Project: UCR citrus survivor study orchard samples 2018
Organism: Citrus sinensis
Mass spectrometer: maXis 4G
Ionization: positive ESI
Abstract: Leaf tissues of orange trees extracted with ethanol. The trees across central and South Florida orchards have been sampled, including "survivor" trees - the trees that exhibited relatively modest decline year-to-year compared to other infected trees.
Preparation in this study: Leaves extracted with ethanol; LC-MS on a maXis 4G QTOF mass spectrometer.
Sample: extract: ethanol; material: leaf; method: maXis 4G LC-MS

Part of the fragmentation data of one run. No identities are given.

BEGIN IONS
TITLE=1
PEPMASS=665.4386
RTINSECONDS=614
665.438 100
315.194 18
371.218 12
573.248 9
316.199 8
574.246 7
647.287 6
373.243 4
649.281 4
372.224 4
179.141 3
317.210 3
663.440 3
648.280 3
END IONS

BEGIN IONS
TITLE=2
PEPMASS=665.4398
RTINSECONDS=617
665.441 100
647.288 31
573.252 29
315.191 13
574.250 11
648.295 9
371.222 8
663.428 7
601.251 6
575.259 6
421.197 5
372.219 5
473.198 5
170.993 4
END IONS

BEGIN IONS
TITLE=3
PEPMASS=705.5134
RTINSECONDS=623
705.514 100
703.499 5
107.088 3
223.096 3
419.131 3
269.227 2
189.158 2
702.465 2
703.360 2
325.116 2
164.108 2
241.068 2
111.115 2
139.072 2
END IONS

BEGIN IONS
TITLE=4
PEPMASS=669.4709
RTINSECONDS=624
669.471 100
317.210 9
373.232 5
375.243 5
667.453 5
666.442 4
300.296 4
667.301 3
282.279 3
195.109 2
406.163 2
508.270 2
320.233 2
381.154 2
END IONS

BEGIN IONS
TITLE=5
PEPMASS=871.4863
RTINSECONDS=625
835.461 100
627.459 88
853.470 84
836.469 71
609.449 49
854.512 33
628.458 30
854.478 29
871.489 28
353.268 23
867.587 22
837.477 21
371.216 21
646.479 21
END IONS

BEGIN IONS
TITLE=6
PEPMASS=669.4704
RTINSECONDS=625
669.472 100
667.446 41
666.435 39
667.314 30
181.084 30
313.145 29
566.300 28
257.082 20
267.123 18
335.272 18
322.116 15
599.374 15
621.278 15
435.181 14
END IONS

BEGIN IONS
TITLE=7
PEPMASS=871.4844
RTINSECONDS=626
609.445 100
835.469 92
627.465 91
853.471 72
836.474 69
371.219 48
869.596 43
628.470 39
854.474 35
575.267 33
610.450 26
836.600 26
867.584 26
837.597 25
END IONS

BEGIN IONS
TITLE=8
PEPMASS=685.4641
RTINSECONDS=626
683.445 100
685.464 99
349.198 21
350.202 19
389.235 15
682.437 14
683.670 14
315.192 11
333.203 9
335.262 7
285.232 6
435.249 6
251.086 6
188.041 6
END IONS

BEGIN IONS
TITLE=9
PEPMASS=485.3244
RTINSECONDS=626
485.323 100
483.268 8
269.142 7
207.183 7
195.114 5
447.348 5
483.342 5
387.258 5
441.334 5
205.158 5
415.300 4
150.059 4
294.142 4
123.043 4
END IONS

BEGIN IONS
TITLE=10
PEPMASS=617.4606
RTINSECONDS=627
617.461 100
337.276 3
181.123 2
615.241 2
95.085 2
98.107 1
173.048 1
558.010 1
113.962 1
460.220 1
194.088 1
289.073 1
597.483 1
578.413 1
END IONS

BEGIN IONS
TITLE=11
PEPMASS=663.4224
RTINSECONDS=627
663.426 100
371.220 25
315.195 22
661.462 8
435.225 6
117.093 5
133.104 5
316.205 5
282.281 4
185.135 4
643.459 4
503.214 4
159.124 4
146.099 4
END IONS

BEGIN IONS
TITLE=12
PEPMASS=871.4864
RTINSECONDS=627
627.455 100
854.477 57
609.449 50
867.593 42
610.452 35
853.470 35
836.602 33
389.227 33
871.486 30
855.477 30
371.223 30
628.456 29
835.465 28
315.191 27
END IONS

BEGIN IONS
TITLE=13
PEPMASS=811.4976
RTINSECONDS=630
811.497 100
184.073 10
807.521 8
315.194 6
519.292 6
809.530 5
808.517 4
275.200 3
520.300 3
533.259 2
629.479 2
389.239 2
135.114 2
533.294 2
END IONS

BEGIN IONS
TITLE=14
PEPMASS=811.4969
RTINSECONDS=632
811.498 100
808.539 10
519.292 10
807.520 9
533.272 8
184.071 8
315.199 4
809.535 4
372.194 3
630.488 3
520.299 3
534.261 3
243.084 2
589.484 2
END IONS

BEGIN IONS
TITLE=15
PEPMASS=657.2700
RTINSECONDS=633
657.268 100
655.312 16
654.296 11
654.457 9
566.251 8
653.430 6
320.183 6
565.251 6
365.269 6
654.641 5
91.045 5
103.078 4
567.250 4
335.261 4
END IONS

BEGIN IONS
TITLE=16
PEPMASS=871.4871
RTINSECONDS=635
853.471 100
627.456 89
628.463 61
315.194 34
645.458 27
629.473 26
837.475 22
868.618 20
371.215 20
871.490 17
449.263 16
184.073 16
508.360 16
868.734 15
END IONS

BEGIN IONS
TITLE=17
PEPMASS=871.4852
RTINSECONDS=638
853.469 100
627.463 93
854.480 54
353.270 48
629.477 45
609.449 42
868.576 38
315.191 38
855.492 33
645.472 32
773.412 25
635.279 21
262.253 21
333.208 21
END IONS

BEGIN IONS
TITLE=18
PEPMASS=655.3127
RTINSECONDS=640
655.313 100
613.301 39
652.310 33
614.308 16
511.271 14
612.290 10
653.298 8
651.310 8
439.214 7
512.273 7
585.274 6
566.288 6
423.217 5
512.231 5
END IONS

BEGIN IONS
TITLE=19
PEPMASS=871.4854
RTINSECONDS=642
627.459 100
871.492 72
645.467 58
547.395 42
773.416 38
853.485 36
628.461 35
548.402 29
835.456 28
609.455 26
353.263 25
646.489 25
759.391 25
854.493 25
END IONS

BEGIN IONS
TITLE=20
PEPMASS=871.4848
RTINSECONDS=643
627.459 100
871.474 64
547.397 51
353.268 41
853.470 41
609.451 38
836.474 30
645.468 30
759.408 25
773.408 25
315.191 23
628.464 23
579.290 23
262.254 20
END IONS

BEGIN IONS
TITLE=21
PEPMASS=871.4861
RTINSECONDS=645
869.575 100
627.457 95
871.490 83
547.402 81
645.469 81
628.466 72
853.468 65
773.408 57
353.266 55
569.380 52
315.195 50
184.078 47
835.448 45
259.201 42
END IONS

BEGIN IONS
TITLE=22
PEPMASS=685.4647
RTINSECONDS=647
685.462 100
682.662 18
682.434 18
636.286 12
349.203 12
351.218 12
683.459 11
683.644 11
389.219 8
164.080 7
251.243 7
274.211 7
264.271 7
268.261 6
END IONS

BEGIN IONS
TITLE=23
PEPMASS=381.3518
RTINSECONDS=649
381.355 100
133.103 25
159.118 25
81.068 24
241.193 18
97.099 18
157.100 16
195.098 15
213.172 13
299.273 11
153.073 11
111.117 11
207.106 11
319.165 11
END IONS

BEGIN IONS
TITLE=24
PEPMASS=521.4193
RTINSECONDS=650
521.425 100
109.099 35
519.374 26
265.131 17
506.070 14
151.149 12
324.226 11
519.437 11
95.088 11
485.105 11
82.074 11
149.062 10
346.794 10
235.130 10
END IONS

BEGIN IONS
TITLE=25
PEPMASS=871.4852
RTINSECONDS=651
627.466 100
871.484 75
548.399 57
869.608 57
773.405 50
353.262 45
837.463 45
853.481 45
854.464 45
867.551 42
835.463 42
645.464 41
547.394 40
867.731 40
END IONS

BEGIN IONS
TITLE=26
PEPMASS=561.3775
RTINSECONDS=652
561.380 100
249.111 20
305.137 19
447.221 11
281.173 6
251.125 5
419.218 5
435.287 5
249.082 4
307.145 4
448.214 4
558.377 4
446.209 3
405.216 3
END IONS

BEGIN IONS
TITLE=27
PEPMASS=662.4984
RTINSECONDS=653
333.204 100
389.229 40
335.259 23
581.378 15
609.449 8
247.132 6
336.262 5
275.203 5
315.191 5
334.205 5
185.132 5
303.157 4
119.084 3
93.071 3
END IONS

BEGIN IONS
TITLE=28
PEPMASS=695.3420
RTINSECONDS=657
649.302 100
650.307 46
575.264 46
651.300 22
692.518 21
576.270 13
260.238 13
692.468 12
237.110 10
623.284 9
563.268 9
488.217 8
610.310 8
603.256 8
END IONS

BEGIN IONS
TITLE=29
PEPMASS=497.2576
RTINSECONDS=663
225.043 100
335.149 84
335.258 77
337.146 69
332.155 65
91.038 60
97.029 48
170.996 46
85.029 44
279.088 41
109.100 39
495.343 35
135.115 31
495.253 31
END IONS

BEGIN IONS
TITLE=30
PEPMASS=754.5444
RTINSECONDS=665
754.545 100
574.485 2
500.324 2
184.072 1
113.062 1
663.281 1
335.258 1
693.961 1
182.197 1
751.379 1
203.049 1
107.086 1
647.526 1
177.093 1
END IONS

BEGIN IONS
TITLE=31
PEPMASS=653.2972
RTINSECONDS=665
651.324 100
653.301 61
559.272 43
594.283 34
633.313 30
493.221 21
560.273 17
503.238 15
407.221 15
488.285 15
421.239 14
459.214 13
264.270 13
587.268 13
END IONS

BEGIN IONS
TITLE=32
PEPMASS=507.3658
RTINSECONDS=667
507.368 100
95.086 10
357.154 9
368.221 7
418.251 6
259.218 6
113.096 6
154.963 5
277.210 5
89.058 5
425.827 5
145.004 5
133.105 5
191.004 5
END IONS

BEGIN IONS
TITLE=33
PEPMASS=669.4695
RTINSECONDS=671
669.471 100
667.450 35
300.290 17
333.209 14
667.353 10
317.205 10
282.282 9
331.183 9
666.432 9
389.231 8
666.680 7
543.391 6
368.384 5
332.185 5
END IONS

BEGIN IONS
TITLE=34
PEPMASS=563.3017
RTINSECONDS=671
563.301 100
282.280 12
560.409 10
405.207 10
447.216 10
461.228 8
561.406 8
310.310 7
448.220 7
419.226 6
433.201 6
435.250 6
535.276 6
407.221 5
END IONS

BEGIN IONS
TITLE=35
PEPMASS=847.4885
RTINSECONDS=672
291.198 100
808.007 77
184.071 66
603.459 64
313.273 54
365.237 38
604.465 30
273.187 19
366.232 16
149.138 13
314.274 12
479.397 12
223.136 12
540.296 11
END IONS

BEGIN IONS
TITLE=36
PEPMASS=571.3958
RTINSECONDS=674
571.395 100
235.119 7
149.135 6
566.519 6
569.385 6
238.095 5
309.276 5
179.059 5
187.146 5
273.853 5
259.202 5
311.317 5
163.946 4
231.140 4
END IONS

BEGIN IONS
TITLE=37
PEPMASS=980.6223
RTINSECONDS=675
643.291 100
644.293 46
645.299 6
END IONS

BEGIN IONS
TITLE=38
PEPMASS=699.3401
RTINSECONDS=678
653.298 100
360.325 91
699.349 79
361.322 71
655.356 62
282.283 54
551.276 46
626.308 46
696.673 45
654.307 42
300.287 31
179.143 30
552.256 30
525.279 28
END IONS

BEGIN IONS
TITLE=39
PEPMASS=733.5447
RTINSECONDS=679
733.543 100
477.181 2
507.408 2
397.088 1
713.558 1
184.071 1
730.350 1
403.156 1
589.496 1
730.594 1
731.385 1
269.171 1
243.142 1
333.235 1
END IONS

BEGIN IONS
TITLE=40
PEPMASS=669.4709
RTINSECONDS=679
669.471 100
667.323 15
333.205 15
666.448 14
667.449 9
595.285 6
594.285 4
465.222 4
603.261 4
335.221 3
423.216 3
666.368 3
436.194 3
666.573 3
END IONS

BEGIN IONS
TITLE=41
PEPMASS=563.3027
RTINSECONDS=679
563.302 100
447.217 17
435.252 15
282.280 11
434.246 8
310.307 8
448.218 7
405.203 6
433.200 6
536.279 5
535.304 5
535.283 5
461.240 4
433.244 4
END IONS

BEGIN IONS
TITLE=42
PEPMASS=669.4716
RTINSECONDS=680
669.471 100
667.314 29
333.204 18
594.281 9
666.443 8
667.448 6
493.224 5
465.226 5
389.230 5
595.294 4
603.256 3
583.401 2
334.211 2
300.290 2
END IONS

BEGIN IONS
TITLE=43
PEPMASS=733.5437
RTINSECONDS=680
733.543 100
731.513 3
508.390 2
328.185 2
459.175 2
233.176 2
220.157 2
337.291 2
731.611 2
570.506 1
195.148 1
98.982 1
401.182 1
667.426 1
END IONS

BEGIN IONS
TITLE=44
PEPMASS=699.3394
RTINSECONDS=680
653.299 100
699.340 91
655.353 47
654.300 41
551.265 39
656.364 34
525.285 32
696.689 32
423.222 24
552.274 24
626.302 23
509.252 23
524.283 22
510.260 18
END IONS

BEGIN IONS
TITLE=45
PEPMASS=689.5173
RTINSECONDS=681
689.518 100
687.480 3
687.313 1
139.073 1
223.149 1
396.980 1
686.516 1
297.131 1
264.269 1
351.214 1
437.229 1
686.565 1
178.061 1
128.953 1
END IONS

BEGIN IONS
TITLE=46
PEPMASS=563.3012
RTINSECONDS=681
563.301 100
419.219 15
447.215 15
435.251 14
535.275 14
433.200 13
405.204 12
420.226 10
433.237 8
434.247 7
448.223 7
282.279 7
403.188 6
536.304 5
END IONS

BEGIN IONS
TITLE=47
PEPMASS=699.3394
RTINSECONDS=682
699.338 100
653.294 79
656.351 50
654.299 46
655.354 43
525.285 30
551.268 28
552.272 26
696.689 20
626.314 16
523.273 14
509.267 14
609.310 13
437.232 13
END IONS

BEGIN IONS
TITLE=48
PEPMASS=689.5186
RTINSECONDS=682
689.517 100
687.477 6
687.287 4
671.518 3
349.204 3
686.441 2
686.639 2
686.518 2
109.103 2
264.270 2
685.487 2
107.086 2
184.080 2
466.251 2
END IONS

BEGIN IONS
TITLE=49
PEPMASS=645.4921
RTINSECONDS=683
645.491 100
643.289 61
643.461 5
335.183 4
END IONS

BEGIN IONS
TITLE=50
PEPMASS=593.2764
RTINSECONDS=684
593.277 100
565.282 27
492.215 13
475.216 12
566.284 11
449.194 9
463.211 9
436.223 8
447.214 8
434.173 6
537.287 6
435.183 6
493.223 6
464.217 5
END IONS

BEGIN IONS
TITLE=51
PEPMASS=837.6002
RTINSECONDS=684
837.598 100
835.585 46
835.432 3
833.562 3
834.572 3
835.895 3
109.101 2
97.101 2
537.481 2
184.078 2
END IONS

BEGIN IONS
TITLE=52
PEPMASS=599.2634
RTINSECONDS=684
599.263 100
483.180 3
484.186 2
498.209 2
571.237 2
596.499 1
499.204 1
312.326 1
597.355 1
596.293 1
497.189 1
123.041 1
596.602 1
597.324 1
END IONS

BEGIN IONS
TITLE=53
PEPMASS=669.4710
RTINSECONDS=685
669.471 100
335.221 17
666.441 15
667.451 10
333.202 10
391.247 9
389.229 6
336.225 5
282.280 4
331.192 4
337.273 3
227.127 3
332.188 2
334.200 2
END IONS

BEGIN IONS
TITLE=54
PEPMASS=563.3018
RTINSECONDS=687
563.302 100
447.218 12
435.255 10
448.222 8
561.280 7
433.205 7
535.292 6
419.223 6
420.226 6
405.206 6
536.306 5
433.236 4
310.309 4
436.262 4
END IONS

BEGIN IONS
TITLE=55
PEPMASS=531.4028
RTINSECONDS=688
531.402 100
262.253 10
529.416 7
529.281 4
170.997 3
195.101 3
520.341 3
280.264 3
283.971 3
513.383 3
528.398 3
194.994 2
529.381 2
467.363 2
END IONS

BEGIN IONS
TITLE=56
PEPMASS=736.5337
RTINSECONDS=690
736.533 100
482.306 1
104.109 1
184.072 1
320.262 1
483.322 1
END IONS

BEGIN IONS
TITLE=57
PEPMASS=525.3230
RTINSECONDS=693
525.323 100
485.361 4
522.597 4
523.310 3
123.042 1
523.538 1
485.308 1
523.404 1
241.276 1
486.356 1
481.362 1
81.069 1
239.071 1
277.103 1
END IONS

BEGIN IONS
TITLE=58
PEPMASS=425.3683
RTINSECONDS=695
425.364 100
407.370 13
135.115 10
123.042 9
95.087 9
121.101 9
423.188 9
231.212 8
147.115 8
191.026 7
201.163 6
409.388 6
123.118 6
385.739 6
END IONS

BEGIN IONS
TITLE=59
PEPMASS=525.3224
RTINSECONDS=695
525.323 100
97.102 6
523.225 5
137.055 4
523.610 4
123.041 3
321.136 3
141.021 3
523.355 3
269.172 3
228.136 3
445.322 2
522.599 2
522.997 2
END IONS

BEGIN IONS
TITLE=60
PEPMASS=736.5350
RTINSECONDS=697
736.534 100
184.075 12
87.045 10
651.461 10
411.203 8
687.393 8
671.491 7
81.073 7
197.021 7
322.258 6
733.391 6
734.572 6
504.330 6
79.054 5
END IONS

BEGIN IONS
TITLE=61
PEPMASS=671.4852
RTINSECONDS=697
671.489 100
669.465 24
668.457 23
668.663 23
300.291 16
333.203 14
111.078 13
264.263 12
391.244 11
669.666 9
669.393 9
669.330 8
335.218 8
313.285 7
END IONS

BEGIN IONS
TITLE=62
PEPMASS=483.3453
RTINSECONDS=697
483.348 100
481.252 39
209.079 22
221.113 22
86.103 18
85.102 17
249.110 16
153.131 15
447.412 14
481.361 14
179.066 13
248.277 13
323.136 11
445.397 11
END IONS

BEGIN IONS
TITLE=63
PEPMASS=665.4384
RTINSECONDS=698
665.437 100
559.269 29
331.187 22
560.269 16
619.289 12
313.177 9
298.312 8
647.429 8
369.205 8
282.279 8
561.302 7
587.270 7
549.278 7
503.250 6
END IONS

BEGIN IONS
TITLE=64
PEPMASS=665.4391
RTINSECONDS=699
665.438 100
559.275 38
619.286 20
331.190 18
559.238 16
663.466 14
549.284 12
561.292 12
560.273 12
311.297 10
503.245 10
487.211 10
282.290 10
458.243 10
END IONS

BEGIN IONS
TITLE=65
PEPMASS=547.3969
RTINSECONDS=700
547.393 100
545.419 55
487.419 14
293.203 13
509.307 13
487.336 12
313.289 11
461.225 11
279.131 10
493.066 10
93.072 10
429.377 10
490.737 10
289.202 9
END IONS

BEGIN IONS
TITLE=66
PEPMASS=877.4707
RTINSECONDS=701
877.474 100
583.255 29
621.231 24
329.028 15
622.238 7
270.986 6
339.188 6
198.966 5
635.468 5
584.266 5
330.031 5
397.191 5
301.213 4
657.299 4
END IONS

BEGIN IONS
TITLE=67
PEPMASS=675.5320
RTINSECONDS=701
675.532 100
672.491 27
673.528 9
673.494 8
611.434 5
262.254 4
264.266 4
671.480 4
159.122 3
391.257 3
617.493 3
629.432 3
263.248 3
203.021 3
END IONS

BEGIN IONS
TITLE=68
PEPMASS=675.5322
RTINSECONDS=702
675.531 100
673.512 24
672.487 19
658.541 5
277.179 4
336.220 4
672.412 4
166.095 4
264.273 4
203.060 3
671.508 3
410.151 3
672.544 3
637.322 3
END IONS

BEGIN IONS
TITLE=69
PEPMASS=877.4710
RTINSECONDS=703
877.475 100
583.250 31
329.030 14
621.235 10
270.989 4
301.208 4
653.482 4
584.244 4
655.279 4
81.070 4
182.970 3
286.978 3
815.504 3
264.268 3
END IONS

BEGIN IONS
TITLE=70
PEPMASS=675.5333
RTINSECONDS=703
675.532 100
672.487 40
673.506 32
335.217 13
671.490 6
479.356 5
593.273 5
264.260 5
439.272 5
237.105 4
307.216 4
351.159 4
308.308 4
521.275 4
END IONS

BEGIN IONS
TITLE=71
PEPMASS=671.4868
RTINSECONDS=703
671.487 100
335.222 18
668.660 12
668.459 10
669.656 9
391.242 6
669.469 5
669.535 5
300.304 4
337.277 3
282.279 3
300.284 3
336.223 3
272.236 2
END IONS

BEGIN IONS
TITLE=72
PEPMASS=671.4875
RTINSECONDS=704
671.485 100
335.217 27
391.244 8
668.654 7
336.221 7
669.660 5
668.456 4
669.496 4
669.338 4
81.072 3
669.420 3
123.040 3
282.282 3
651.538 3
END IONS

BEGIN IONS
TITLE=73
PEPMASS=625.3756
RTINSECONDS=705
625.373 100
623.327 10
622.030 9
609.456 9
335.258 5
623.033 4
549.291 3
275.201 3
119.088 3
133.101 2
622.311 2
577.295 2
181.085 2
623.414 2
END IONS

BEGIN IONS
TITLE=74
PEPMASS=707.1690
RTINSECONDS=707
707.168 100
373.101 9
207.033 5
223.059 5
225.059 4
356.071 4
357.068 4
283.045 3
299.072 3
431.090 3
355.077 3
374.095 3
286.007 3
372.107 3
END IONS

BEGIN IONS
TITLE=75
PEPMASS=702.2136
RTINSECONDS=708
371.101 100
223.066 88
299.064 63
355.069 56
445.122 49
266.999 48
285.013 43
359.028 41
281.050 41
225.043 26
297.082 26
301.062 25
446.119 25
357.072 23
END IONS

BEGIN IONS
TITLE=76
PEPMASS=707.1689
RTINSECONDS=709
707.170 100
355.067 6
225.045 6
704.555 6
704.359 5
276.264 5
373.103 5
267.001 5
287.011 5
446.128 5
281.049 5
411.394 5
264.270 4
371.111 4
END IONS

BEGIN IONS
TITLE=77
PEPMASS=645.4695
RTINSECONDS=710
645.475 100
333.201 29
643.298 20
227.130 19
181.090 18
519.411 18
335.219 18
95.085 13
643.407 13
197.080 12
295.148 12
313.277 12
195.061 12
389.226 12
END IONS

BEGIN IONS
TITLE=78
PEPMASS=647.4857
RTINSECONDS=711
647.486 100
645.469 52
264.268 23
335.223 19
389.219 16
235.132 15
519.368 12
390.233 11
333.206 10
368.386 10
269.124 10
311.266 10
350.375 10
365.227 10
END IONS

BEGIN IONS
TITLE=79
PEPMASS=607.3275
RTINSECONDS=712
561.294 100
461.237 28
563.294 25
460.230 22
406.217 20
605.436 19
446.205 18
562.286 18
431.188 18
535.280 17
473.233 16
605.515 15
421.232 14
446.248 14
END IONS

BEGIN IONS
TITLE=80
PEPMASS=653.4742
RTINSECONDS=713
653.477 100
651.646 7
650.457 6
264.272 6
375.249 6
650.642 5
269.262 5
632.636 4
320.228 4
651.353 4
319.228 4
613.476 4
651.455 3
379.168 3
END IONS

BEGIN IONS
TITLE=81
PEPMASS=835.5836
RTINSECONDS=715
835.583 100
671.538 74
672.540 29
613.485 11
335.258 9
587.461 8
187.038 6
653.528 5
833.589 5
673.546 4
588.468 4
275.201 4
95.084 4
161.132 4
END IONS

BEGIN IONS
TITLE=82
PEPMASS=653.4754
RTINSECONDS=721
653.476 100
264.270 15
651.466 7
282.276 7
651.649 7
373.234 6
650.658 6
317.211 5
650.508 4
280.301 3
296.293 3
286.277 3
650.445 2
651.217 2
END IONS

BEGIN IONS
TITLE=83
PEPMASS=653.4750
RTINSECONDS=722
653.475 100
317.210 11
651.452 7
264.268 4
373.234 4
337.276 3
137.059 3
250.247 3
650.482 3
284.288 3
650.656 3
378.411 2
318.210 2
135.117 2
END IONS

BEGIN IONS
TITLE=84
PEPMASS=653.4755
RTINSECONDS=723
653.477 100
651.462 45
317.209 21
264.270 10
650.645 9
266.274 6
282.279 5
651.656 5
195.070 5
373.238 5
318.213 4
651.379 4
324.142 4
301.295 4
END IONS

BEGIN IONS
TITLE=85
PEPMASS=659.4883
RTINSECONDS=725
659.496 100
137.060 27
657.359 23
277.180 18
389.225 17
250.256 16
657.471 15
656.647 14
231.175 14
655.633 14
657.302 14
322.367 14
137.010 13
485.361 12
END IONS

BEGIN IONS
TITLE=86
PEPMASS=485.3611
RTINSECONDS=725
485.367 100
207.064 90
444.419 38
109.099 36
181.083 34
123.079 28
208.101 25
295.154 22
85.030 19
123.041 19
197.074 19
177.166 18
441.133 18
137.056 18
END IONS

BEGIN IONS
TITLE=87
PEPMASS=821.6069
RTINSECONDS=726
821.608 100
819.594 13
184.073 12
175.134 8
565.522 7
480.352 5
818.549 5
329.153 4
819.809 4
146.985 4
323.146 4
264.262 4
383.167 4
361.022 4
END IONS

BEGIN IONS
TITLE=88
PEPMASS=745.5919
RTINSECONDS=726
745.595 100
184.074 71
217.117 49
743.525 42
151.075 39
173.131 32
175.147 26
109.098 22
743.933 22
135.118 22
730.738 22
257.155 21
205.122 21
306.322 21
END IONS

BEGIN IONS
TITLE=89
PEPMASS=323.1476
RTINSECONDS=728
323.148 100
284.296 11
279.908 9
139.113 7
155.166 7
243.883 6
142.997 5
321.167 5
321.240 5
306.165 5
139.992 5
277.186 5
315.053 5
289.134 5
END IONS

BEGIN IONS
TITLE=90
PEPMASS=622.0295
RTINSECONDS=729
622.031 100
539.999 13
561.289 12
393.979 12
533.260 11
447.211 10
461.222 9
446.214 7
123.042 7
247.936 6
340.359 6
350.372 6
445.207 6
212.032 6
END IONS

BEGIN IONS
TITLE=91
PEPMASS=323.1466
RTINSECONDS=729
323.146 100
321.175 14
184.889 11
321.331 8
112.119 6
321.201 6
241.005 5
165.088 5
237.107 5
239.862 5
139.114 5
217.119 5
149.057 5
197.008 5
END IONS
